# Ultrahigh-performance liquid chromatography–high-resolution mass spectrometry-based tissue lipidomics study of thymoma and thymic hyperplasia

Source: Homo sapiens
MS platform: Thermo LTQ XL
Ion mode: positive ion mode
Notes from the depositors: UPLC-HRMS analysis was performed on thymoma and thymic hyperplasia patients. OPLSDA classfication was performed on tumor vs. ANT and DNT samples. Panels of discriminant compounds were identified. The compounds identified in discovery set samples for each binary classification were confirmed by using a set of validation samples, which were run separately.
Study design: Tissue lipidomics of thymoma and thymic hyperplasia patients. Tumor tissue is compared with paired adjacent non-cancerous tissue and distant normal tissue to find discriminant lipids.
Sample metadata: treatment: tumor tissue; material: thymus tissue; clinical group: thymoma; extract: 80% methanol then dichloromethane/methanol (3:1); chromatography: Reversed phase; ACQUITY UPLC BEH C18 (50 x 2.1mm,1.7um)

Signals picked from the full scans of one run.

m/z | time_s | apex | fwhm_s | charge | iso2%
369.310 | 62 | 6.4e4 | 6 | 1 | -
383.326 | 62 | 5.3e4 | 6 | 1 | -
312.362 | 62 | 4.5e4 | 5 | - | -
102.091 | 62 | 2.6e4 | 28 | - | -
292.284 | 62 | 2.4e4 | 5 | - | -
102.054 | 62 | 7.3e3 | 5 | - | -
284.294 | 62 | 6.9e3 | 6 | - | -
488.393 | 62 | 6.4e3 | 39 | - | -
843.583 | 62 | 5.8e3 | 5 | - | -
305.247 | 63 | 1.3e4 | 8 | - | -
650.436 | 63 | 9.3e3 | 8 | 1 | -
799.554 | 63 | 8.7e3 | 6 | 2 | -
437.191 | 63 | 7.2e3 | 8 | - | -
318.219 | 64 | 5.0e4 | 6 | 1 | -
263.237 | 64 | 3.2e4 | 6 | - | -
510.353 | 64 | 2.2e4 | 7 | - | -
394.351 | 64 | 1.9e4 | 11 | - | -
581.499 | 64 | 1.8e4 | 6 | 1 | -
619.495 | 64 | 1.4e4 | 5 | 1 | -
777.540 | 64 | 1.2e4 | 6 | 2 | -
442.345 | 64 | 9.0e3 | 8 | - | -
364.214 | 64 | 7.1e3 | 6 | - | -
423.357 | 64 | 7.1e3 | 7 | - | -
429.240 | 64 | 6.4e3 | 7 | - | -
338.341 | 64 | 6.3e3 | 6 | - | -
601.333 | 65 | 8.4e4 | 6 | 1 | -
618.359 | 65 | 6.3e4 | 6 | 1 | -
583.321 | 65 | 4.9e4 | 6 | 1 | -
411.356 | 65 | 2.6e4 | 5 | 1 | -
574.384 | 65 | 1.4e4 | 5 | 1 | -
755.528 | 65 | 1.3e4 | 5 | 2 | -
307.226 | 65 | 1.2e4 | 5 | - | -
661.543 | 65 | 1.2e4 | 7 | 1 | -
230.247 | 65 | 1.2e4 | 9 | - | -
716.547 | 65 | 1.1e4 | 5 | - | -
470.340 | 65 | 8.5e3 | 8 | - | -
314.341 | 66 | 6.6e4 | 4 | 1 | -
438.296 | 66 | 4.5e4 | 7 | - | -
280.271 | 66 | 2.3e4 | 8 | 1 | -
350.326 | 66 | 1.9e4 | 8 | - | -
733.515 | 66 | 1.8e4 | 6 | 2 | -
518.366 | 66 | 1.5e4 | 5 | - | -
672.523 | 66 | 1.4e4 | 5 | 1 | -
530.210 | 66 | 7.0e3 | 7 | - | -
396.231 | 66 | 5.6e3 | 4 | - | -
711.502 | 67 | 3.0e4 | 6 | 2 | -
456.288 | 67 | 1.8e4 | 8 | - | -
354.335 | 67 | 1.4e4 | 8 | - | -
582.205 | 67 | 7.9e3 | 7 | - | -
294.279 | 67 | 7.5e3 | 7 | - | -
114.091 | 67 | 6.2e3 | 12 | - | -
920.612 | 67 | 6.0e3 | 5 | - | -
583.206 | 67 | 5.9e3 | 5 | - | -
667.477 | 68 | 5.1e4 | 5 | 2 | -
689.490 | 68 | 3.4e4 | 5 | 2 | -
328.295 | 68 | 3.1e4 | 5 | - | -
115.122 | 68 | 2.7e4 | 8 | - | -
454.387 | 68 | 1.9e4 | 6 | 1 | -
628.497 | 68 | 1.8e4 | 6 | 1 | -
422.268 | 68 | 1.0e4 | 4 | - | -
464.311 | 68 | 9.9e3 | 5 | - | -
600.400 | 68 | 6.0e3 | 7 | - | -
645.464 | 69 | 6.8e4 | 5 | 2 | -
558.354 | 69 | 4.8e4 | 7 | 1 | -
145.169 | 69 | 3.7e4 | 7 | - | -
270.315 | 69 | 3.0e4 | 8 | - | -
584.471 | 69 | 2.2e4 | 6 | 1 | -
436.341 | 69 | 2.1e4 | 6 | 1 | -
117.138 | 69 | 2.0e4 | 9 | - | -
116.143 | 69 | 1.6e4 | 8 | - | -
125.107 | 69 | 1.3e4 | 9 | - | -
341.315 | 69 | 1.0e4 | 6 | - | -
399.393 | 69 | 8.4e3 | 5 | - | -
876.584 | 69 | 8.3e3 | 5 | 2 | -
103.130 | 69 | 8.1e3 | 17 | - | -
103.122 | 69 | 7.9e3 | 6 | - | -
177.033 | 70 | 8.8e4 | 15 | - | -
623.451 | 70 | 8.6e4 | 4 | 2 | -
399.368 | 70 | 5.4e4 | 4 | - | -
113.107 | 70 | 4.3e4 | 8 | - | -
311.013 | 70 | 3.6e4 | 10 | - | -
540.445 | 70 | 3.0e4 | 5 | 1 | -
250.956 | 70 | 1.8e4 | 6 | - | -
854.571 | 70 | 1.0e4 | 5 | 2 | -
480.403 | 70 | 7.5e3 | 6 | - | -
267.982 | 70 | 6.4e3 | 7 | - | -
601.438 | 71 | 8.4e4 | 5 | 2 | -
579.425 | 71 | 5.3e4 | 5 | 2 | -
535.518 | 71 | 4.7e4 | 4 | 1 | -
431.383 | 71 | 1.2e4 | 5 | - | -
1184.841 | 71 | 1.1e4 | 6 | 1 | -
116.106 | 71 | 7.7e3 | 12 | - | -
326.304 | 71 | 6.1e3 | 14 | - | -
376.293 | 72 | 4.2e4 | 7 | 1 | -
557.412 | 72 | 2.7e4 | 5 | 2 | -
392.266 | 72 | 2.2e4 | 6 | - | -
464.320 | 72 | 1.2e4 | 5 | - | -
453.166 | 72 | 1.1e4 | 5 | - | -
422.346 | 72 | 9.6e3 | 6 | - | -
832.561 | 72 | 7.1e3 | 8 | 2 | -
568.425 | 72 | 6.9e3 | 8 | 1 | -
432.288 | 72 | 6.0e3 | 4 | - | -
273.290 | 73 | 3.2e4 | 6 | - | -
144.101 | 73 | 2.6e4 | 7 | - | -
496.419 | 73 | 2.0e4 | 7 | 1 | -
339.336 | 73 | 7.7e3 | 7 | - | -
472.398 | 73 | 6.2e3 | 7 | - | -
393.205 | 73 | 6.1e3 | 5 | - | -
508.338 | 74 | 5.6e4 | 11 | 1 | -
1191.957 | 74 | 2.4e4 | 4 | 1 | -
1096.790 | 74 | 2.1e4 | 6 | 1 | -
196.805 | 74 | 2.0e4 | 9 | - | -
459.356 | 74 | 1.8e4 | 7 | 1 | -
132.076 | 74 | 1.3e4 | 12 | - | -
1140.815 | 74 | 1.2e4 | 7 | 1 | -
597.512 | 74 | 8.5e3 | 4 | - | -
938.572 | 74 | 8.1e3 | 6 | - | -
506.356 | 74 | 7.5e3 | 5 | - | -
550.385 | 75 | 5.1e4 | 6 | 1 | -
1193.969 | 75 | 4.1e4 | 5 | 1 | -
937.754 | 75 | 3.7e4 | 5 | - | -
935.736 | 75 | 3.4e4 | 5 | 1 | -
1047.731 | 75 | 3.1e4 | 4 | 1 | -
452.393 | 75 | 2.1e4 | 7 | - | -
535.399 | 75 | 1.9e4 | 7 | 2 | -
647.500 | 75 | 1.4e4 | 7 | - | -
1025.653 | 75 | 1.2e4 | 5 | - | -
282.248 | 75 | 8.6e3 | 9 | - | -
448.183 | 75 | 8.6e3 | 5 | - | -
282.310 | 75 | 8.4e3 | 7 | - | -
282.235 | 75 | 7.0e3 | 5 | - | -
619.611 | 75 | 6.6e3 | 11 | - | -
427.296 | 75 | 5.6e3 | 11 | - | -
665.575 | 76 | 8.7e4 | 5 | 1 | -
327.336 | 76 | 7.1e4 | 15 | 1 | -
1052.763 | 76 | 3.2e4 | 6 | 1 | -
411.357 | 76 | 2.9e4 | 7 | 1 | -
128.070 | 76 | 2.7e4 | 7 | - | -
707.621 | 76 | 1.3e4 | 3 | - | -
140.889 | 76 | 1.2e4 | 8 | - | -
996.758 | 76 | 1.1e4 | 6 | - | -
918.742 | 76 | 9.5e3 | 7 | 1 | -
444.361 | 76 | 8.7e3 | 15 | - | -
283.273 | 76 | 7.5e3 | 11 | - | -
693.569 | 76 | 7.4e3 | 10 | - | -
371.100 | 76 | 6.8e3 | 6 | - | -
137.045 | 77 | 5.6e4 | 7 | - | -
1008.737 | 77 | 3.3e4 | 6 | 1 | 18
679.517 | 77 | 2.4e4 | 6 | 1 | -
813.497 | 77 | 1.8e4 | 7 | 1 | -
651.523 | 77 | 1.8e4 | 6 | 1 | -
513.386 | 77 | 1.7e4 | 6 | - | -
198.688 | 77 | 1.3e4 | 6 | - | -
366.230 | 77 | 1.2e4 | 10 | - | -
166.086 | 77 | 1.2e4 | 30 | - | -
134.044 | 77 | 1.2e4 | 30 | - | -
785.502 | 77 | 1.2e4 | 9 | 1 | -
940.750 | 77 | 1.1e4 | 5 | - | -
794.747 | 77 | 9.3e3 | 12 | - | -
429.255 | 77 | 8.4e3 | 6 | - | -
601.505 | 77 | 7.8e3 | 7 | - | -
265.246 | 77 | 7.0e3 | 7 | - | -
435.393 | 77 | 7.0e3 | 7 | - | -
965.827 | 77 | 6.4e3 | 10 | - | -
618.125 | 77 | 5.8e3 | 6 | - | -
105.042 | 78 | 6.6e4 | 9 | - | -
563.568 | 78 | 5.8e4 | 8 | 1 | -
563.531 | 78 | 4.5e4 | 9 | 1 | -
437.372 | 78 | 2.9e4 | 6 | 1 | -
391.305 | 78 | 2.5e4 | 6 | - | -
564.569 | 78 | 2.4e4 | 7 | - | -
723.157 | 78 | 1.4e4 | 7 | 2 | -
938.735 | 78 | 1.4e4 | 4 | 1 | -
715.488 | 78 | 1.1e4 | 7 | - | -
563.478 | 78 | 9.2e3 | 7 | - | -
563.447 | 78 | 9.1e3 | 8 | - | -
236.167 | 78 | 7.1e3 | 12 | - | -
928.771 | 78 | 6.9e3 | 8 | - | -
371.325 | 78 | 6.0e3 | 6 | - | -
964.711 | 79 | 5.4e4 | 6 | 1 | 15
282.271 | 79 | 4.6e4 | 10 | 1 | -
563.575 | 79 | 3.4e4 | 10 | 1 | -
282.288 | 79 | 3.0e4 | 9 | - | -
563.590 | 79 | 2.4e4 | 8 | 1 | -
196.807 | 79 | 2.2e4 | 10 | - | -
563.516 | 79 | 2.1e4 | 9 | 1 | -
353.265 | 79 | 1.9e4 | 5 | - | -
863.793 | 79 | 1.8e4 | 7 | 2 | -
282.269 | 79 | 1.8e4 | 10 | - | -
491.372 | 79 | 1.5e4 | 6 | 2 | -
408.367 | 79 | 1.4e4 | 6 | - | -
1005.686 | 79 | 1.2e4 | 6 | 1 | -
101.978 | 79 | 1.2e4 | 6 | - | -
282.295 | 79 | 1.0e4 | 13 | - | -
563.496 | 79 | 9.8e3 | 7 | - | -
397.341 | 79 | 9.7e3 | 9 | - | -
946.152 | 79 | 9.4e3 | 6 | - | -
429.260 | 79 | 9.2e3 | 8 | - | -
923.636 | 79 | 9.1e3 | 6 | 2 | -
417.321 | 79 | 8.8e3 | 6 | - | -
